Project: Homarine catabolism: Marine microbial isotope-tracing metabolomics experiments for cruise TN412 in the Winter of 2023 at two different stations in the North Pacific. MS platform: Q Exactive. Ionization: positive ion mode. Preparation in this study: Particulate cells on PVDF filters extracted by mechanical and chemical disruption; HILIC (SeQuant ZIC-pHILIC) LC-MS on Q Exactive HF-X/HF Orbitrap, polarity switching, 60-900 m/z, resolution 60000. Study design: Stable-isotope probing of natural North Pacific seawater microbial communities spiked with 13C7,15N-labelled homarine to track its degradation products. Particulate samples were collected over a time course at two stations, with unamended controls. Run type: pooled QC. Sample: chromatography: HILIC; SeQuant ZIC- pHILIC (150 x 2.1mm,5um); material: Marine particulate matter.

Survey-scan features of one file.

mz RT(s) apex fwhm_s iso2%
116.082 327 8.3e4 13 -
105.045 328 5.2e4 29 -
151.098 332 1.3e5 5 -
319.896 332 9.5e4 11 -
213.931 335 7.2e4 23 -
338.902 336 5.3e4 18 -
140.082 339 3.8e5 9 -
137.082 339 3.3e5 5 -
136.087 339 2.6e5 5 -
123.067 339 2.1e5 5 -
151.098 339 2.0e5 5 -
179.093 339 1.9e5 6 -
163.098 339 1.8e5 5 -
108.056 339 1.6e5 5 -
149.082 339 1.6e5 5 -
154.098 339 1.5e5 7 -
166.098 339 1.5e5 8 -
138.066 339 1.5e5 8 -
152.082 339 1.4e5 7 -
164.093 339 1.3e5 6 -
193.109 339 1.3e5 4 -
175.098 339 1.3e5 6 -
167.093 339 1.1e5 6 -
100.051 339 9.4e4 10 -
194.104 339 9.3e4 5 -
150.103 339 9.1e4 6 -
170.092 339 9.0e4 6 -
156.077 339 9.0e4 7 -
145.097 339 8.8e4 5 -
141.077 339 8.8e4 6 -
178.109 339 8.6e4 5 -
134.071 339 8.2e4 5 -
177.114 339 6.8e4 5 -
110.061 339 6.8e4 25 -
107.061 339 6.5e4 11 -
168.113 339 6.0e4 12 -
205.109 339 5.9e4 5 -
143.082 339 5.9e4 9 -
135.067 339 5.6e4 10 -
184.108 339 5.3e4 5 -
178.098 339 5.2e4 6 -
183.088 339 5.1e4 7 -
110.097 340 8.4e4 264 -
317.915 340 6.3e4 14 -
112.421 340 5.3e4 12 -
277.922 341 1.5e5 11 -
139.098 341 1.3e5 10 -
147.959 341 1.3e5 20 -
138.103 341 1.0e5 7 -
99.067 341 9.4e4 6 -
181.109 341 9.0e4 6 -
148.087 341 9.0e4 5 -
169.109 341 8.0e4 5 -
148.994 341 7.5e4 12 -
131.082 341 6.3e4 7 -
139.087 341 6.1e4 8 -
111.067 341 6.0e4 16 -
209.103 341 5.7e4 5 -
123.092 341 5.2e4 6 -
158.093 341 5.2e4 7 -
236.114 341 5.1e4 12 -
195.088 341 4.9e4 8 -
113.082 341 4.9e4 5 -
76.040 342 5.1e4 18 -
114.067 343 2.0e5 15 -
87.056 343 1.8e5 14 -
192.945 343 1.6e5 12 -
102.067 343 1.3e5 11 -
89.072 343 1.1e5 11 -
115.087 343 1.0e5 6 -
116.082 343 9.7e4 5 -
130.098 343 8.7e4 6 -
155.093 343 8.5e4 9 -
142.098 343 7.3e4 11 -
447.878 343 5.9e4 9 -
112.421 343 5.8e4 5 -
362.900 343 1.1e5 9 -
319.055 343 8.6e4 15 -
112.051 343 7.7e4 14 -
99.092 343 7.1e4 9 -
103.087 344 3.3e5 7 -
126.103 344 1.1e5 8 -
232.937 345 1.1e5 15 -
298.909 345 8.3e4 16 -
383.886 345 6.1e4 16 -
98.097 348 1.9e5 96 -
319.896 349 9.6e4 16 -
400.245 349 8.6e4 170 -
112.051 349 5.5e4 9 -
85.077 350 3.6e5 15 -
253.924 351 1.1e5 24 -
339.345 353 2.0e5 240 -
277.199 353 1.6e5 215 -
380.875 358 6.6e4 42 -
95.044 359 5.6e4 22 -
241.155 362 1.3e5 280 -
176.035 362 9.1e4 18 -
196.083 363 1.9e5 26 -
228.196 364 9.9e4 57 -
318.900 364 8.2e4 36 -
112.421 364 5.2e4 16 -
292.014 364 1.5e5 210 -
134.118 365 4.0e5 39 -
340.882 365 1.1e5 45 -
402.883 365 4.9e4 8 -
256.059 368 6.2e4 23 -
90.092 369 2.7e5 18 -
111.067 369 5.2e4 10 -
140.059 370 1.3e5 7 -
313.176 370 9.4e4 123 -
405.200 370 8.3e4 33 -
130.958 370 5.0e4 10 -
256.264 371 1.8e5 183 -
147.080 371 5.1e4 12 -
149.082 371 5.1e4 9 -
224.095 373 8.3e4 18 -
168.946 374 3.9e5 96 -
292.909 374 5.5e4 17 -
100.076 374 9.9e4 6 -
102.059 374 6.1e4 9 -
248.170 375 8.8e4 45 -
336.326 375 6.3e4 169 -
106.066 375 6.0e4 18 -
112.421 375 6.0e4 22 -
146.535 376 8.1e4 6 -
111.805 376 7.0e4 50 -
204.129 377 4.0e5 19 -
274.910 377 2.7e5 49 -
312.041 377 1.1e5 17 -
166.975 377 6.5e4 47 -
251.985 377 5.4e4 53 -
315.301 377 5.2e4 11 -
174.022 378 1.6e5 18 -
178.123 378 8.8e4 129 -
93.058 378 6.7e4 20 -
142.069 378 6.2e4 21 -
96.081 379 9.9e4 50 -
138.477 379 5.6e4 15 -
137.635 379 5.5e4 14 -
168.058 380 1.7e5 19 -
100.079 380 1.5e5 19 -
125.074 380 8.6e4 22 -
143.072 381 3.5e5 19 -
196.108 381 2.2e5 20 -
93.070 381 1.7e5 124 -
203.125 381 1.1e5 16 -
316.189 381 1.0e5 108 -
147.076 381 1.0e5 19 -
96.045 381 9.7e4 22 -
84.048 381 8.7e4 18 -
91.030 382 1.1e5 160 -
160.037 382 9.7e4 23 -
146.535 382 7.0e4 8 -
145.618 383 8.1e4 16 -
112.051 383 6.7e4 14 -
124.042 383 6.6e4 35 -
91.055 384 2.3e5 146 -
140.062 384 1.2e5 8 -
119.061 384 7.4e4 18 -
167.054 384 7.3e4 13 -
296.918 384 7.2e4 49 -
193.134 384 6.8e4 85 -
193.095 384 6.3e4 25 -
119.082 385 1.0e5 6 -
405.200 385 5.9e4 40 -
261.121 386 1.2e5 96 -
200.049 387 7.9e4 38 -
129.957 387 5.9e4 34 -
122.097 387 5.0e4 23 -
103.055 388 6.9e4 23 -
167.090 391 8.0e4 13 -
256.166 391 5.1e4 10 -
189.074 391 4.9e4 25 -
103.087 393 3.0e5 4 -
119.082 393 2.4e5 4 -
158.118 393 1.8e5 24 -
127.073 393 6.6e4 11 -
311.021 393 5.3e4 8 -
240.143 394 1.2e5 34 -
112.062 395 5.2e4 18 -
118.123 396 2.8e5 18 -
94.046 398 3.2e5 78 -
128.131 398 8.2e4 22 -
128.082 399 3.4e5 6 -
195.124 399 1.6e5 6 -
174.137 399 1.3e5 20 -
135.067 399 1.1e5 5 -
249.146 399 8.6e4 6 -
168.088 399 7.2e4 8 -
109.040 399 6.5e4 6 -
198.099 399 6.4e4 4 -
169.072 399 5.2e4 8 -
208.120 400 4.2e5 4 -
175.098 400 4.0e5 4 -
117.066 400 4.0e5 6 -
194.104 400 4.0e5 4 -
166.098 400 4.0e5 6 -
169.109 400 4.0e5 7 -
181.109 400 3.9e5 4 -
139.098 400 3.8e5 5 -
